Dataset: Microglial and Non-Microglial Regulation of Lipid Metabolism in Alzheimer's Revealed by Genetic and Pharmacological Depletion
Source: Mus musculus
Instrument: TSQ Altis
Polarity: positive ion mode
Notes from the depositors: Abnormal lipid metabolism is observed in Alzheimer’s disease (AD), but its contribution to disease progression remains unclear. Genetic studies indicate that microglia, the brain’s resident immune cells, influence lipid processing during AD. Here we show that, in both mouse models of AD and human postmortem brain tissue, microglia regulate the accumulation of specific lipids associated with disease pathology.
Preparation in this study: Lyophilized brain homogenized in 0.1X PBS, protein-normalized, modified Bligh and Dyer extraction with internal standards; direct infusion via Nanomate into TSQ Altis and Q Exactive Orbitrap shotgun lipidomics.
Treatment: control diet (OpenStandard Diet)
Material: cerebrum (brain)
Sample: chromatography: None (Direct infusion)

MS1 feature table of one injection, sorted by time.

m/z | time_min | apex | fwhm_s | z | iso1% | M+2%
748.3 | 0.06 | 4.5e5 | 3 | - | - | -
750.1 | 0.06 | 1.3e5 | 4 | - | - | -
758.8 | 0.07 | 1.0e5 | 9 | - | - | -
781.0 | 0.11 | 1.4e5 | 6 | - | - | -
848.7 | 0.12 | 1.7e5 | 7 | - | - | -
676.5 | 0.12 | 1.2e5 | 9 | - | - | -
772.9 | 0.12 | 1.1e5 | 4 | - | - | -
706.6 | 0.14 | 1.4e5 | 8 | - | - | -
762.8 | 0.14 | 1.1e5 | 5 | - | - | -
675.8 | 0.15 | 1.4e5 | 7 | - | - | -
834.8 | 0.15 | 1.1e5 | 5 | - | - | -
690.5 | 0.15 | 1.0e5 | 6 | - | - | -
662.8 | 0.19 | 1.2e5 | 8 | - | - | -
711.3 | 0.26 | 3.2e5 | 4 | - | - | -
